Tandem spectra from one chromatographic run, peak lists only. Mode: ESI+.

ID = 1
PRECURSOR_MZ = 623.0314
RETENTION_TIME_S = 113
623.032: 100, 540.002: 83, 477.983: 31
558.014: 28, 475.987: 19, 455.981: 17
393.961: 17, 415.963: 12, 413.967: 11
541.006: 11, 331.940: 9, 289.926: 6
351.947: 6, 457.977: 5, 353.944: 4
478.983: 4, 290.911: 4

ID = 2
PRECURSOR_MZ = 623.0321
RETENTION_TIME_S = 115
623.032: 100, 540.003: 91, 477.984: 36
558.014: 31, 475.987: 20, 393.961: 19
455.982: 17, 413.968: 13, 415.964: 12
541.006: 11, 331.940: 10, 351.947: 7
289.926: 5, 457.978: 5, 478.983: 5
353.944: 5, 290.911: 4, 291.923: 4
559.017: 4, 125.954: 4, 329.944: 4
373.953: 4, 269.917: 4, 395.957: 4

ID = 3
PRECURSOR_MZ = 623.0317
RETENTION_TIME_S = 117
623.032: 100, 540.003: 82, 477.984: 31
558.014: 28, 475.987: 17, 393.960: 16
455.981: 15, 413.968: 12, 415.963: 11
541.006: 10, 331.940: 9, 351.947: 6
457.975: 6, 289.926: 5, 478.985: 4
353.944: 4

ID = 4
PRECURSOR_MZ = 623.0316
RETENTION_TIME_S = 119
623.032: 100, 540.003: 90, 477.984: 34
558.014: 29, 475.988: 19, 393.960: 18
455.980: 17, 413.968: 13, 415.964: 13
541.005: 11, 331.940: 10, 351.949: 6
457.978: 6, 289.926: 6, 478.982: 5
287.930: 4, 373.952: 4, 353.944: 4

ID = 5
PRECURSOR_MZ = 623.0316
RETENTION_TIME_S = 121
623.032: 100, 540.003: 82, 477.984: 31
558.014: 28, 475.988: 18, 393.961: 17
455.981: 16, 413.969: 12, 415.965: 11
541.005: 10, 331.940: 9, 351.947: 6
289.926: 5, 457.977: 5, 329.943: 4

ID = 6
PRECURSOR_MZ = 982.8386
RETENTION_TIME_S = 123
325.099: 100, 163.028: 46, 145.015: 45
84.983: 11, 289.071: 9, 146.021: 5
254.048: 4, 326.103: 4, 253.052: 4
487.160: 4

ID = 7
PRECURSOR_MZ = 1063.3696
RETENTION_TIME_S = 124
325.099: 100, 145.015: 40, 163.029: 31
487.162: 17, 326.096: 10, 289.077: 8
649.222: 6, 84.985: 5, 146.020: 5
127.002: 4, 164.035: 3, 488.166: 3
327.103: 3, 195.066: 2, 90.995: 2
650.227: 2

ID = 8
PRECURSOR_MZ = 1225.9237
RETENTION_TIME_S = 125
325.100: 100, 163.029: 22, 145.019: 19
487.166: 14, 649.223: 13, 326.103: 10
289.074: 7, 84.983: 6, 488.166: 6
127.002: 6, 1221.991: 6, 811.269: 4
650.214: 3, 96.984: 3

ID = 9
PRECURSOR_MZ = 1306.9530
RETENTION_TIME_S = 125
325.099: 100, 487.160: 25, 163.030: 18
145.016: 17, 326.104: 11, 649.216: 9
289.076: 4, 811.284: 4, 488.163: 4
651.233: 3, 650.225: 3, 146.022: 2
327.108: 2

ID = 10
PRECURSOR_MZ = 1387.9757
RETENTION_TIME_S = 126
325.098: 100, 145.016: 31, 487.165: 28
163.027: 20, 811.280: 16, 649.222: 14
812.275: 9, 650.221: 8, 289.075: 7
973.324: 6

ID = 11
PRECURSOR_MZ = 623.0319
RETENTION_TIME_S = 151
623.031: 100, 540.003: 94, 477.983: 36
558.015: 31, 475.988: 21, 393.960: 18
455.981: 17, 413.967: 14, 415.963: 13
541.005: 11, 331.939: 11, 351.948: 8
289.927: 6, 457.976: 5, 287.930: 5
353.944: 5, 329.943: 5, 333.935: 4
478.980: 4, 291.922: 4, 395.956: 4
269.918: 4

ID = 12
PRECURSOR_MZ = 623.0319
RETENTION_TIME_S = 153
623.032: 100, 540.003: 87, 477.983: 33
558.014: 32, 475.988: 19, 393.961: 19
455.980: 18, 413.967: 13, 415.965: 12
541.006: 10, 331.939: 10, 351.948: 7
289.926: 5, 353.941: 5, 457.977: 5
333.936: 4, 290.911: 4, 559.016: 4
395.957: 4, 287.930: 4, 478.982: 4
329.944: 4, 291.921: 4, 373.954: 4

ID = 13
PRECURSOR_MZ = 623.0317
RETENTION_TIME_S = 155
623.032: 100, 540.003: 89, 477.984: 35
558.014: 32, 393.960: 20, 475.987: 20
455.981: 15, 415.963: 14, 413.967: 13
331.940: 9, 541.006: 9, 351.947: 8
289.925: 5, 457.975: 4, 395.955: 4
290.911: 4

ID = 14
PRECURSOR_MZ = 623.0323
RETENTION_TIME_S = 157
623.031: 100, 540.003: 83, 477.984: 34
558.013: 31, 393.960: 20, 455.981: 18
475.987: 18, 415.963: 13, 413.967: 12
331.939: 11, 541.006: 10, 351.948: 7
289.927: 6, 457.978: 5, 559.017: 4
287.930: 4, 291.924: 4, 353.942: 3
333.935: 3

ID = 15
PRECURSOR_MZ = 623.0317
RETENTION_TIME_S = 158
623.032: 100, 540.003: 90, 477.984: 34
558.014: 29, 475.987: 19, 393.959: 19
455.981: 16, 413.968: 13, 415.964: 12
331.941: 11, 541.006: 10, 351.947: 6
457.977: 6, 289.925: 6, 353.943: 5
290.909: 4, 559.018: 4, 478.983: 4

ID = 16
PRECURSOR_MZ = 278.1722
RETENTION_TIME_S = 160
191.058: 100, 233.111: 88, 218.086: 75
105.029: 65, 117.031: 63, 205.076: 61
278.172: 60, 155.054: 46, 91.010: 36
203.060: 34, 178.049: 32, 204.066: 31
179.057: 31, 192.063: 23, 129.033: 22
193.075: 17, 217.078: 14, 219.088: 13
234.112: 12, 206.079: 10, 207.092: 10
115.015: 7, 118.035: 6, 84.036: 6
103.013: 5, 141.035: 5, 180.060: 5
231.097: 4, 156.054: 4, 106.034: 4
190.047: 4, 216.070: 4, 142.041: 4
194.078: 3, 153.037: 3, 92.016: 2

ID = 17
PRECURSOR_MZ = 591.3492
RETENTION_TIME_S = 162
278.172: 100, 279.176: 19, 233.111: 13
117.032: 3, 184.047: 3, 234.114: 2
105.029: 2

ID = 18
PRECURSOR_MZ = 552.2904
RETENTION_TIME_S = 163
184.045: 100, 552.289: 21, 104.066: 18
278.171: 18, 279.176: 7, 534.277: 6
185.048: 5, 258.090: 5, 233.109: 2

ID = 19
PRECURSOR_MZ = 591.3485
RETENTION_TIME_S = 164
278.172: 100, 279.176: 22, 233.110: 16
234.113: 3, 184.045: 3, 117.030: 2
105.030: 2

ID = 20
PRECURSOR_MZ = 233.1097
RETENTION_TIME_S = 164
218.084: 100, 203.060: 83, 191.058: 69
204.068: 63, 217.079: 62, 233.110: 56
91.011: 48, 205.075: 43, 105.029: 32
117.032: 28, 178.048: 28, 155.053: 24
179.055: 20, 219.087: 20, 115.013: 20
202.054: 19, 129.035: 19, 192.066: 18
190.050: 16, 128.026: 13, 231.095: 12
141.036: 11, 153.037: 11, 131.051: 9
216.068: 9, 130.039: 9, 176.086: 7
143.049: 7, 189.041: 6, 79.006: 6
155.024: 6, 165.039: 5, 127.023: 5
193.070: 5, 171.084: 5

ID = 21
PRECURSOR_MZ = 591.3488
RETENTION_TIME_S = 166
278.172: 100, 279.175: 20, 233.110: 15
234.114: 3, 117.031: 2, 191.058: 2

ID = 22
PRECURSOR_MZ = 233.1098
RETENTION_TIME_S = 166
203.059: 100, 218.084: 92, 191.057: 61
204.066: 51, 217.077: 43, 233.110: 43
105.029: 39, 205.075: 34, 91.010: 33
155.054: 32, 178.049: 32, 117.031: 31
115.015: 17, 192.064: 16, 202.052: 16
219.087: 15, 129.034: 14, 190.051: 13
179.054: 10, 128.026: 10, 141.035: 9
103.014: 8, 206.081: 8, 216.068: 8
154.046: 7, 189.040: 7, 153.038: 6
155.028: 6, 231.094: 6, 215.061: 6
165.038: 5, 145.030: 4, 166.043: 3
193.071: 3, 127.017: 3, 167.052: 2

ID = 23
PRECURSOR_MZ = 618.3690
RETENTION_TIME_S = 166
278.172: 100, 540.003: 35, 279.176: 21
233.109: 15, 558.013: 12, 477.984: 11
393.961: 7, 475.987: 7, 455.981: 6
413.967: 5, 415.963: 4, 331.940: 4
184.046: 3, 234.112: 3, 117.031: 2
351.947: 2, 289.927: 2, 105.029: 2

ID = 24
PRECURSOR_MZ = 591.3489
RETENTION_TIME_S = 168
278.172: 100, 279.176: 21, 233.110: 12
184.045: 10, 234.113: 5, 191.058: 4
280.180: 3, 160.012: 3, 117.031: 2
405.214: 2

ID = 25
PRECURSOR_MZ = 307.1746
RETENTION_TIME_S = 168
109.061: 100, 109.024: 21, 137.024: 15
137.061: 11, 151.041: 6, 95.007: 6
110.065: 5, 67.005: 5, 147.045: 4
95.043: 4, 127.073: 3, 153.057: 3
138.064: 3, 83.040: 3, 189.099: 3
97.021: 3, 145.067: 3, 135.045: 3
107.043: 3, 170.983: 3, 123.041: 3
147.083: 3, 237.126: 2, 133.066: 2
119.047: 2, 124.959: 2, 171.084: 2

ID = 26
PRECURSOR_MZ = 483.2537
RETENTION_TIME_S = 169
145.068: 100, 229.136: 71, 321.190: 60
131.049: 57, 133.066: 48, 143.052: 44
211.123: 41, 119.048: 35, 187.118: 31
169.071: 27, 105.030: 23, 231.151: 22
159.087: 21, 185.106: 21, 201.140: 20
147.084: 20, 129.034: 20, 155.054: 19
91.010: 18, 173.103: 18, 93.026: 16
141.036: 15, 157.069: 14, 185.010: 14
147.046: 13, 213.136: 13, 95.042: 13
183.089: 13, 175.081: 12, 128.000: 11
148.084: 11, 216.058: 11, 117.033: 11
83.998: 10, 187.083: 10, 130.014: 10

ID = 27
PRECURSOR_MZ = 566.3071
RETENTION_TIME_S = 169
184.045: 100, 566.308: 12, 104.066: 10
185.048: 6, 124.963: 3, 86.051: 2

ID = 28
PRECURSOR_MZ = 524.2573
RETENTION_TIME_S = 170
277.161: 100, 137.024: 47, 249.165: 41
351.205: 33, 231.151: 21, 184.046: 20
278.165: 20, 295.174: 18, 383.234: 17
320.208: 13, 111.005: 10, 431.176: 10
352.206: 8, 203.155: 8, 221.168: 7
493.270: 6, 126.997: 4, 161.064: 4
361.195: 4, 250.167: 4, 492.232: 4
521.237: 4, 384.228: 4, 149.097: 4
193.093: 4, 138.029: 4, 157.069: 4
363.204: 4, 133.067: 4, 279.172: 4
179.076: 4, 175.080: 4, 151.042: 3
162.072: 3, 474.212: 3, 259.056: 3

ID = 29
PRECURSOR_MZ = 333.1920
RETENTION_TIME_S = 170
109.061: 100, 135.045: 39, 163.044: 20
110.064: 13, 157.069: 11, 121.062: 8
137.057: 8, 149.026: 7, 107.048: 6
119.049: 6, 127.075: 6, 159.084: 6
117.032: 5, 173.067: 5, 213.103: 5
331.193: 5, 109.027: 5, 147.045: 4
91.012: 4, 215.080: 4, 67.005: 4
95.044: 4, 135.084: 4, 161.060: 4
93.027: 4, 105.028: 4, 214.077: 4
116.020: 4, 203.080: 3, 125.059: 3
225.065: 3, 143.050: 3, 142.044: 3
97.025: 3, 195.088: 3, 212.080: 3

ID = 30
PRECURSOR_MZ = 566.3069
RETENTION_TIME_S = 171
184.045: 100, 104.066: 21, 566.308: 20
185.048: 5, 124.963: 4, 86.052: 4
548.297: 3, 534.280: 3, 258.090: 2
277.163: 2

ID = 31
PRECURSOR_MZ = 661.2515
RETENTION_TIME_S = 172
619.240: 100, 620.243: 55, 661.252: 29
621.242: 26, 559.218: 19, 560.217: 9
587.213: 9, 622.243: 6, 561.216: 5
588.214: 4, 589.217: 2

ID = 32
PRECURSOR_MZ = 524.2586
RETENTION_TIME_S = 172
277.163: 100, 351.204: 52, 137.025: 42
184.045: 32, 278.165: 21, 160.010: 19
320.209: 19, 138.028: 16, 249.169: 15
231.153: 13, 295.173: 13, 431.178: 13
521.232: 12, 524.258: 12, 522.231: 11
352.209: 9, 203.152: 8, 130.013: 8
135.081: 8, 493.276: 7, 402.171: 7
179.080: 7, 490.192: 6, 521.267: 6
432.175: 6, 250.167: 6, 185.047: 6
161.067: 6, 149.065: 6, 312.114: 6
476.177: 5, 106.021: 5, 194.072: 5
311.095: 5, 492.226: 5, 163.083: 5

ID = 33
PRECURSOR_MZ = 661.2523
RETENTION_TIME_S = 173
619.240: 100, 620.243: 53, 661.252: 25
621.241: 24, 559.216: 19, 587.212: 9
560.220: 9, 622.244: 6, 561.215: 4
588.215: 4, 589.212: 2

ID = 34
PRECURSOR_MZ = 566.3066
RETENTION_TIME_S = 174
184.046: 100, 104.066: 30, 566.308: 20
185.049: 16, 102.013: 13, 323.130: 12
237.085: 11, 135.044: 10, 233.101: 10
109.061: 8, 123.006: 8, 126.998: 8
550.227: 8, 129.017: 7, 138.995: 7
563.264: 7, 160.010: 7, 237.126: 6
265.119: 6, 127.995: 6, 549.254: 6
271.096: 6, 309.152: 6, 333.164: 6
281.199: 6, 506.132: 5

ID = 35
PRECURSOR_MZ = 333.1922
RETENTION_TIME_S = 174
109.061: 100, 135.045: 57, 163.045: 21
107.046: 17, 110.064: 8, 137.060: 7
117.033: 6, 331.197: 6, 95.042: 5
131.048: 5, 159.086: 5, 105.028: 5
121.027: 4, 173.103: 4, 119.046: 4
136.047: 4, 149.026: 4, 83.041: 4
121.064: 4, 133.064: 4, 315.175: 4
145.069: 3, 91.011: 3, 129.029: 3
149.062: 3, 123.046: 3, 187.086: 3
132.051: 3, 111.067: 3, 161.061: 3
115.014: 3, 143.053: 3, 118.034: 3
127.074: 3, 81.024: 3, 151.081: 3

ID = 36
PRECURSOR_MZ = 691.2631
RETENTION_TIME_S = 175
691.264: 100, 660.244: 16, 661.247: 9
673.254: 9, 659.235: 7, 600.220: 6
513.174: 5, 601.226: 5, 662.246: 5
674.255: 5, 514.177: 3, 602.229: 3
614.236: 3, 675.253: 2, 676.244: 2
615.240: 2, 632.245: 2, 663.250: 2
527.188: 2, 573.196: 1, 555.186: 1
616.243: 1, 531.184: 1, 515.179: 1
603.229: 1, 633.242: 1, 556.191: 1
528.194: 1, 599.212: 1, 631.238: 1
523.156: 1, 677.250: 1, 526.180: 1
587.210: 1, 532.194: 1, 634.246: 1

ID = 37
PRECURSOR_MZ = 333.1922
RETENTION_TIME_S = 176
109.061: 100, 135.045: 44, 163.044: 17
107.045: 13, 110.065: 8, 105.028: 6
117.030: 6, 91.010: 6, 127.077: 5
136.051: 3, 81.024: 3, 137.059: 3
119.047: 3, 133.065: 3, 179.077: 3
149.062: 3, 83.040: 3, 115.015: 3
161.067: 2, 151.045: 2, 187.087: 2
177.064: 2, 287.179: 2, 159.085: 2

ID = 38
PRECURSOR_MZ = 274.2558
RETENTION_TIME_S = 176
274.256: 100, 256.244: 18, 106.046: 10
88.031: 8, 102.050: 7, 257.248: 5
159.050: 3, 230.226: 3, 215.118: 2
191.060: 2, 254.223: 2, 70.016: 2
105.029: 2, 109.061: 2, 131.050: 1
85.057: 1, 233.109: 1, 212.210: 1
218.090: 1, 171.107: 1, 109.025: 1
184.043: 1, 139.081: 1, 129.034: 1
121.059: 1, 179.040: 1, 136.046: 1
205.076: 1, 107.009: 1, 107.046: 1
150.938: 1, 173.103: 1, 231.229: 1
141.018: 1, 161.064: 1, 119.043: 1

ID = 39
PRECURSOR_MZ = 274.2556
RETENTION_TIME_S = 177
274.256: 100, 256.245: 23, 106.046: 12
88.031: 11, 105.031: 7, 254.226: 6
159.046: 4, 117.033: 4, 230.226: 4
107.044: 4, 184.046: 3, 215.119: 3
123.043: 3, 203.063: 3, 145.068: 3
102.052: 3, 79.008: 3, 141.036: 3
95.043: 3, 133.065: 2, 196.113: 2
101.019: 2, 131.050: 2, 142.041: 2
218.085: 2, 91.007: 2, 116.023: 2
149.060: 2, 167.957: 2, 109.063: 2
119.049: 2, 212.212: 2, 272.242: 2
70.017: 2, 147.081: 2, 154.948: 2

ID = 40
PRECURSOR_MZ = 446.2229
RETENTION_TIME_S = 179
305.195: 100, 306.199: 22, 133.065: 19
274.199: 17, 105.029: 14, 91.011: 12
93.026: 10, 119.047: 9, 131.049: 9
107.046: 6, 171.086: 5, 147.084: 5
145.067: 5, 79.008: 5, 81.024: 4
98.941: 4, 157.069: 4, 121.063: 4
213.140: 4, 154.978: 4, 95.043: 4
143.052: 4, 117.031: 3, 135.082: 3
172.990: 3, 275.202: 3, 109.061: 3
216.039: 3, 141.992: 2, 98.020: 2
129.033: 2, 231.152: 2, 141.014: 2
137.062: 2, 130.015: 2, 147.047: 2

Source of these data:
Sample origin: Pseudo-nitzschia multistriata
Mass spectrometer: impact HD
Study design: and exo-metabolomes of different Pseudo-nitzschia multistriata diatom strains were profiled by LC-MS/MS. Cell pellets (endometabolome) and culture medium extracts (exometabolome) from many strains were analysed, together with medium blanks and QC runs.
Run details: material: cells (endometabolome)
Study: Pseudo-nitzschia multistriata
